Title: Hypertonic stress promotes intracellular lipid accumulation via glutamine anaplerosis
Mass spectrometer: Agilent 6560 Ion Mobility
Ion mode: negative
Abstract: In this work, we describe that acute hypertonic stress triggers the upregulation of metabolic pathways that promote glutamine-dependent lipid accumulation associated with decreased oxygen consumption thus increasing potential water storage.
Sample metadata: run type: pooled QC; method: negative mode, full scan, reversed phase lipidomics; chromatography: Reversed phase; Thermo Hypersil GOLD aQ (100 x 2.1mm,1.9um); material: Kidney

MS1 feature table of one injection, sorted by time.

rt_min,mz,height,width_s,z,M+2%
9.61,393.010,9.5e3,29,-,-
9.61,869.051,9.3e3,250,-,-
9.61,785.045,9.3e3,318,-,-
9.61,811.047,9.0e3,320,-,-
9.61,885.053,8.7e3,318,-,-
9.61,911.055,8.6e3,101,-,-
9.61,897.054,8.5e3,318,-,-
9.62,607.031,1.2e4,324,-,-
9.62,587.027,1.1e4,291,-,-
9.62,637.032,1.1e4,322,-,-
9.62,631.029,9.8e3,314,-,-
9.62,775.043,9.8e3,320,-,-
9.62,895.054,9.3e3,240,-,-
9.62,251.001,8.3e3,8,-,-
9.62,901.544,7.9e3,6,-,-
9.64,276.991,1.1e4,7,-,-
9.64,723.038,1.1e4,322,-,-
9.64,665.034,1.1e4,327,-,-
9.64,767.044,9.7e3,320,-,-
9.64,214.995,8.4e3,279,-,-
9.66,245.002,9.2e3,11,-,-
9.69,345.008,1.2e4,254,-,-
9.69,186.999,9.6e3,297,-,-
9.69,216.993,8.5e3,19,-,-
9.71,369.005,1.3e4,97,-,-
9.72,327.004,9.9e3,19,-,-
9.72,375.008,9.2e3,16,-,-
9.74,621.032,9.8e3,241,-,-
9.76,254.987,1.2e4,6,-,-
9.76,231.003,1.0e4,25,-,-
9.76,199.000,9.5e3,84,-,-
9.76,239.059,8.4e3,6,-,-
9.77,283.005,1.1e4,38,-,-
9.77,244.996,9.1e3,10,-,-
9.79,230.987,1.2e4,25,-,-
9.79,808.535,9.8e3,17,-,-
9.81,304.997,1.1e4,35,-,-
9.81,326.999,1.0e4,10,-,-
9.81,271.000,8.8e3,16,-,-
9.82,401.009,1.4e4,98,-,-
9.82,242.991,1.3e4,14,-,-
9.82,294.997,8.9e3,13,-,-
9.82,369.033,7.8e3,10,-,-
9.84,754.502,1.4e4,9,1,-
9.84,541.024,1.1e4,273,-,-
9.84,264.996,1.1e4,14,-,-
9.84,297.001,1.0e4,28,-,-
9.86,738.507,1.0e4,6,-,-
9.86,251.000,1.0e4,14,-,-
9.86,282.999,9.3e3,13,-,-
9.87,286.999,1.4e4,110,-,-
9.87,447.018,1.3e4,327,-,-
9.89,212.996,8.8e3,14,-,-
9.91,375.003,8.9e3,5,-,-
9.94,216.993,8.2e3,12,-,-
9.94,681.039,7.6e3,13,-,-
9.94,292.999,7.6e3,9,-,-
9.97,173.045,8.8e3,10,-,-
9.97,651.036,8.2e3,11,-,-
9.99,820.569,1.4e4,15,1,-
10.06,818.552,9.5e3,27,1,-
10.09,717.513,1.4e4,6,1,-
10.09,451.016,1.2e4,116,-,-
10.09,347.007,9.6e3,59,-,-
10.11,315.006,1.1e4,90,-,-
10.11,343.005,1.0e4,113,-,-
10.11,305.021,9.7e3,35,-,-
10.12,862.579,2.4e4,27,1,-
10.12,817.502,1.8e4,17,1,-
10.12,846.584,1.6e4,21,1,-
10.12,242.991,1.3e4,10,-,-
10.12,207.004,8.1e3,64,-,-
10.14,331.003,1.3e4,52,-,-
10.14,244.995,1.1e4,17,-,-
10.14,754.503,8.4e3,13,-,-
10.14,251.010,7.8e3,8,-,-
10.16,194.989,1.5e4,218,-,-
10.16,255.003,8.9e3,7,-,-
10.17,353.008,1.3e4,63,-,-
10.17,844.567,1.0e4,47,-,-
10.17,250.994,9.0e3,8,-,-
10.17,260.996,8.1e3,24,-,-
10.19,720.479,1.0e4,20,-,-
10.19,409.010,1.0e4,93,-,-
10.19,212.998,9.3e3,15,-,-
10.19,767.486,9.2e3,24,1,-
10.19,369.033,8.8e3,29,-,-
10.19,267.006,8.5e3,20,-,-
10.19,758.532,7.6e3,11,-,-
10.20,359.003,1.3e4,131,-,-
10.20,244.985,9.7e3,4,-,-
10.22,879.501,1.1e4,9,1,-
10.22,867.516,8.4e3,10,1,-
10.22,577.518,8.3e3,11,-,-
10.24,441.012,1.1e4,141,-,-
10.24,265.009,8.6e3,13,-,-
10.25,433.013,1.4e4,256,-,-
10.27,311.295,2.5e4,8,1,-
10.27,319.003,1.6e4,68,-,-
10.29,297.001,1.1e4,11,-,-
